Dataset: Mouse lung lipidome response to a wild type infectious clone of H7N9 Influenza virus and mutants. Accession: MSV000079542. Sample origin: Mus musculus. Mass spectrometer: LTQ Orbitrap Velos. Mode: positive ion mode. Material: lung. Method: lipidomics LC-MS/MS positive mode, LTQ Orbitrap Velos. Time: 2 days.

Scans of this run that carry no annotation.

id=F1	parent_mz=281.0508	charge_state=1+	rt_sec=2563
#1 Mz: 263.216 | y: 100.0
#2 Mz: 245.303 | y: 13.2
#3 Mz: 221.233 | y: 11.2
#4 Mz: 253.211 | y: 6.6
#5 Mz: 207.102 | y: 5.7
#6 Mz: 264.160 | y: 5.1
#7 Mz: 237.257 | y: 4.1
#8 Mz: 121.157 | y: 3.6
#9 Mz: 217.227 | y: 3.2
#10 Mz: 183.120 | y: 2.8

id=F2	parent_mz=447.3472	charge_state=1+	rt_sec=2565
#1 Mz: 289.076 | y: 100.0
#2 Mz: 141.074 | y: 71.1
#3 Mz: 307.146 | y: 23.9
#4 Mz: 99.082 | y: 16.3
#5 Mz: 85.116 | y: 15.5
#6 Mz: 148.988 | y: 2.9

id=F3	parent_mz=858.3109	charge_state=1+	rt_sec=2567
#1 Mz: 673.608 | y: 100.0
#2 Mz: 771.557 | y: 66.2
#3 Mz: 770.535 | y: 29.7
#4 Mz: 282.913 | y: 19.3
#5 Mz: 840.078 | y: 14.4
#6 Mz: 651.613 | y: 14.1
#7 Mz: 840.807 | y: 11.2
#8 Mz: 760.549 | y: 10.1
#9 Mz: 798.418 | y: 8.6
#10 Mz: 685.108 | y: 6.6

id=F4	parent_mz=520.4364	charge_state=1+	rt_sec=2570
#1 Mz: 504.216 | y: 100.0
#2 Mz: 503.517 | y: 75.0
#3 Mz: 475.421 | y: 70.4
#4 Mz: 502.494 | y: 69.2
#5 Mz: 282.101 | y: 48.7
#6 Mz: 281.127 | y: 41.5
#7 Mz: 430.152 | y: 33.5
#8 Mz: 447.409 | y: 20.8
#9 Mz: 485.346 | y: 14.0
#10 Mz: 256.183 | y: 10.1

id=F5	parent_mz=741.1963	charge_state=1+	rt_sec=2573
#1 Mz: 723.649 | y: 100.0
#2 Mz: 682.530 | y: 58.2
#3 Mz: 681.612 | y: 44.7
#4 Mz: 600.745 | y: 41.3
#5 Mz: 459.239 | y: 39.5
#6 Mz: 722.708 | y: 32.2
#7 Mz: 643.669 | y: 28.8
#8 Mz: 617.548 | y: 26.2
#9 Mz: 696.595 | y: 24.2
#10 Mz: 677.823 | y: 22.4

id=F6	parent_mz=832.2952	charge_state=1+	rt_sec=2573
#1 Mz: 184.073 | y: 100.0
#2 Mz: 355.071 | y: 37.6
#3 Mz: 299.063 | y: 21.4
#4 Mz: 745.471 | y: 18.5
#5 Mz: 221.084 | y: 16.6
#6 Mz: 359.028 | y: 14.6
#7 Mz: 281.051 | y: 14.1
#8 Mz: 149.045 | y: 12.1
#9 Mz: 285.011 | y: 11.4
#10 Mz: 341.022 | y: 9.9

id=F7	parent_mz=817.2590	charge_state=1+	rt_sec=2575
#1 Mz: 600.687 | y: 100.0
#2 Mz: 599.670 | y: 83.0
#3 Mz: 219.171 | y: 12.8
#4 Mz: 631.770 | y: 10.4
#5 Mz: 632.524 | y: 7.8
#6 Mz: 645.507 | y: 7.5
#7 Mz: 371.235 | y: 5.6
#8 Mz: 771.597 | y: 4.2
#9 Mz: 203.160 | y: 3.8
#10 Mz: 757.724 | y: 3.6

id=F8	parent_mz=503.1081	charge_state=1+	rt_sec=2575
#1 Mz: 149.045 | y: 100.0
#2 Mz: 299.062 | y: 83.7
#3 Mz: 281.052 | y: 63.0
#4 Mz: 344.977 | y: 45.9
#5 Mz: 415.037 | y: 31.6
#6 Mz: 167.056 | y: 24.4
#7 Mz: 221.085 | y: 23.3
#8 Mz: 359.029 | y: 19.7
#9 Mz: 341.018 | y: 12.6
#10 Mz: 326.967 | y: 10.3

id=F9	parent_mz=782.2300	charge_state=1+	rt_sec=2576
#1 Mz: 747.141 | y: 100.0
#2 Mz: 183.996 | y: 31.7
#3 Mz: 507.100 | y: 19.2
#4 Mz: 449.163 | y: 17.3
#5 Mz: 509.118 | y: 16.5
#6 Mz: 373.036 | y: 15.6
#7 Mz: 508.113 | y: 11.5
#8 Mz: 745.963 | y: 10.7

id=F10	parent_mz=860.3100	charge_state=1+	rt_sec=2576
#1 Mz: 675.632 | y: 100.0
#2 Mz: 842.811 | y: 70.6
#3 Mz: 842.000 | y: 39.6
#4 Mz: 773.627 | y: 24.4
#5 Mz: 674.594 | y: 21.3
#6 Mz: 802.665 | y: 17.9
#7 Mz: 742.847 | y: 16.2
#8 Mz: 825.215 | y: 16.0
#9 Mz: 772.744 | y: 15.4
#10 Mz: 653.392 | y: 14.6

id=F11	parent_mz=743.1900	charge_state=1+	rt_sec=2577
#1 Mz: 725.573 | y: 100.0
#2 Mz: 382.263 | y: 87.3
#3 Mz: 383.222 | y: 55.7
#4 Mz: 549.499 | y: 55.0
#5 Mz: 571.508 | y: 49.1
#6 Mz: 195.001 | y: 33.1
#7 Mz: 645.805 | y: 28.2
#8 Mz: 683.515 | y: 23.1
#9 Mz: 685.500 | y: 22.1
#10 Mz: 644.645 | y: 20.7

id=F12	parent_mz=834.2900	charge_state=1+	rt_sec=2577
#1 Mz: 649.590 | y: 100.0
#2 Mz: 747.542 | y: 42.1
#3 Mz: 207.950 | y: 11.7
#4 Mz: 627.634 | y: 8.4
#5 Mz: 648.645 | y: 7.6
#6 Mz: 816.027 | y: 6.5
#7 Mz: 774.391 | y: 6.4
#8 Mz: 355.192 | y: 6.3
#9 Mz: 575.575 | y: 5.3
#10 Mz: 356.210 | y: 4.3

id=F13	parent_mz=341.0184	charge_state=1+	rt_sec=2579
#1 Mz: 341.019 | y: 100.0
#2 Mz: 324.988 | y: 39.9
#3 Mz: 91.058 | y: 1.2

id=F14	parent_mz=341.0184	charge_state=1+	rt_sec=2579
#1 Mz: 324.980 | y: 100.0
#2 Mz: 341.019 | y: 61.0
#3 Mz: 326.005 | y: 17.9
#4 Mz: 323.193 | y: 10.7
#5 Mz: 281.245 | y: 5.5
#6 Mz: 322.331 | y: 4.2
#7 Mz: 295.332 | y: 3.2
#8 Mz: 267.238 | y: 2.8
#9 Mz: 247.210 | y: 2.4

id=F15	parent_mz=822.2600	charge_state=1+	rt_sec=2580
#1 Mz: 804.644 | y: 100.0
#2 Mz: 575.492 | y: 89.1
#3 Mz: 803.568 | y: 51.4
#4 Mz: 649.648 | y: 43.9
#5 Mz: 637.631 | y: 40.1
#6 Mz: 184.070 | y: 21.4
#7 Mz: 623.413 | y: 20.5
#8 Mz: 371.105 | y: 20.3
#9 Mz: 627.597 | y: 19.2
#10 Mz: 483.349 | y: 18.3

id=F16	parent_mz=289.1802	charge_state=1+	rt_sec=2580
#1 Mz: 271.223 | y: 100.0
#2 Mz: 273.131 | y: 26.6
#3 Mz: 106.101 | y: 15.6
#4 Mz: 272.284 | y: 13.3
#5 Mz: 227.200 | y: 11.3
#6 Mz: 229.270 | y: 10.0
#7 Mz: 177.099 | y: 9.6
#8 Mz: 171.114 | y: 8.9
#9 Mz: 163.167 | y: 7.7
#10 Mz: 219.232 | y: 7.7

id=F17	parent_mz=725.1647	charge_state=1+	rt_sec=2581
#1 Mz: 627.740 | y: 100.0
#2 Mz: 707.616 | y: 61.6
#3 Mz: 666.600 | y: 61.1
#4 Mz: 706.609 | y: 31.2
#5 Mz: 708.614 | y: 30.0
#6 Mz: 365.346 | y: 28.2
#7 Mz: 680.618 | y: 21.4
#8 Mz: 665.482 | y: 20.3
#9 Mz: 693.603 | y: 18.1
#10 Mz: 184.103 | y: 17.6

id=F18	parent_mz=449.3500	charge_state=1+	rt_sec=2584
#1 Mz: 291.086 | y: 100.0
#2 Mz: 290.079 | y: 98.8
#3 Mz: 141.075 | y: 70.7
#4 Mz: 142.078 | y: 56.2
#5 Mz: 289.080 | y: 36.1
#6 Mz: 85.110 | y: 20.9
#7 Mz: 99.099 | y: 18.5
#8 Mz: 143.047 | y: 16.9
#9 Mz: 309.109 | y: 16.0
#10 Mz: 100.138 | y: 13.4

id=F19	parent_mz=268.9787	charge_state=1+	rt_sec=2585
#1 Mz: 268.979 | y: 100.0
#2 Mz: 252.965 | y: 0.9
#3 Mz: 253.957 | y: 0.6

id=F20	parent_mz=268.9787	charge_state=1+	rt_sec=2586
#1 Mz: 251.181 | y: 100.0
#2 Mz: 223.121 | y: 10.1
#3 Mz: 123.133 | y: 8.9
#4 Mz: 209.106 | y: 7.7
#5 Mz: 137.154 | y: 6.3
#6 Mz: 127.166 | y: 5.9
#7 Mz: 169.166 | y: 3.5
#8 Mz: 155.096 | y: 3.4
#9 Mz: 163.055 | y: 2.8
#10 Mz: 213.063 | y: 2.8

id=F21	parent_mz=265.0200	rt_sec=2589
#1 Mz: 247.189 | y: 100.0
#2 Mz: 246.207 | y: 19.4
#3 Mz: 207.123 | y: 16.3
#4 Mz: 191.092 | y: 14.9
#5 Mz: 223.135 | y: 13.9
#6 Mz: 155.045 | y: 12.2
#7 Mz: 137.048 | y: 11.4
#8 Mz: 219.216 | y: 11.1
#9 Mz: 209.203 | y: 11.0
#10 Mz: 109.110 | y: 10.8

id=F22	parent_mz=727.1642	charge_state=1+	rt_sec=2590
#1 Mz: 629.617 | y: 100.0
#2 Mz: 607.597 | y: 52.1
#3 Mz: 668.537 | y: 41.6
#4 Mz: 709.517 | y: 29.7
#5 Mz: 489.121 | y: 23.9
#6 Mz: 628.540 | y: 19.0
#7 Mz: 184.090 | y: 17.4
#8 Mz: 708.824 | y: 15.4
#9 Mz: 335.258 | y: 13.4
#10 Mz: 667.551 | y: 11.6

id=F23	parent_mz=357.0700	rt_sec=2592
#1 Mz: 287.007 | y: 100.0
#2 Mz: 357.068 | y: 90.3
#3 Mz: 285.010 | y: 29.5
#4 Mz: 286.010 | y: 25.9
#5 Mz: 268.996 | y: 15.4
#6 Mz: 266.999 | y: 5.3
#7 Mz: 270.975 | y: 4.6
#8 Mz: 341.036 | y: 4.0
#9 Mz: 267.999 | y: 3.8

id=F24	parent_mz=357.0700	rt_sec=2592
#1 Mz: 268.964 | y: 100.0
#2 Mz: 267.968 | y: 24.9
#3 Mz: 266.965 | y: 23.9
#4 Mz: 341.065 | y: 7.4
#5 Mz: 269.876 | y: 5.3
#6 Mz: 287.086 | y: 5.0
#7 Mz: 339.354 | y: 4.5
#8 Mz: 245.163 | y: 3.9
#9 Mz: 271.037 | y: 2.6
#10 Mz: 340.182 | y: 2.2

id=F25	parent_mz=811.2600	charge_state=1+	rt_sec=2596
#1 Mz: 626.570 | y: 100.0
#2 Mz: 183.962 | y: 79.4
#3 Mz: 748.208 | y: 73.9
#4 Mz: 625.494 | y: 66.0
#5 Mz: 499.179 | y: 44.6
#6 Mz: 508.068 | y: 41.0
#7 Mz: 507.094 | y: 36.9
#8 Mz: 670.639 | y: 35.3
#9 Mz: 509.147 | y: 33.4
#10 Mz: 793.702 | y: 30.8

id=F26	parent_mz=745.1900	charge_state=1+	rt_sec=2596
#1 Mz: 433.190 | y: 100.0
#2 Mz: 727.582 | y: 51.6
#3 Mz: 573.559 | y: 30.5
#4 Mz: 184.003 | y: 21.4
#5 Mz: 591.586 | y: 18.8
#6 Mz: 604.758 | y: 18.6
#7 Mz: 709.571 | y: 15.1
#8 Mz: 684.570 | y: 10.2
#9 Mz: 575.457 | y: 9.4
#10 Mz: 461.327 | y: 8.4

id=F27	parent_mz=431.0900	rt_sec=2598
#1 Mz: 343.008 | y: 100.0
#2 Mz: 342.033 | y: 20.9
#3 Mz: 165.083 | y: 19.5
#4 Mz: 341.064 | y: 18.7
#5 Mz: 166.083 | y: 12.1
#6 Mz: 412.390 | y: 9.4
#7 Mz: 320.908 | y: 8.5
#8 Mz: 402.416 | y: 7.3
#9 Mz: 318.794 | y: 4.7
#10 Mz: 205.098 | y: 4.2

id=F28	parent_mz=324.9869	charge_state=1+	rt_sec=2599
#1 Mz: 307.209 | y: 100.0
#2 Mz: 281.106 | y: 21.8
#3 Mz: 288.974 | y: 18.8
#4 Mz: 280.193 | y: 16.0
#5 Mz: 306.243 | y: 15.2
#6 Mz: 279.207 | y: 12.9
#7 Mz: 308.176 | y: 11.0
#8 Mz: 283.120 | y: 8.7
#9 Mz: 267.057 | y: 8.4
#10 Mz: 109.112 | y: 8.1

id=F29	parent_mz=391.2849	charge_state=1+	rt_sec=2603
#1 Mz: 279.094 | y: 100.0
#2 Mz: 148.941 | y: 86.1
#3 Mz: 113.073 | y: 30.2
#4 Mz: 261.080 | y: 20.8
#5 Mz: 166.952 | y: 18.2
#6 Mz: 373.243 | y: 7.7

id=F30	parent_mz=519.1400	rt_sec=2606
#1 Mz: 299.062 | y: 100.0
#2 Mz: 149.045 | y: 87.0
#3 Mz: 415.039 | y: 68.1
#4 Mz: 281.050 | y: 60.0
#5 Mz: 344.976 | y: 44.9
#6 Mz: 255.116 | y: 28.3
#7 Mz: 118.868 | y: 26.7
#8 Mz: 482.319 | y: 26.0
#9 Mz: 300.720 | y: 24.0
#10 Mz: 95.104 | y: 23.4
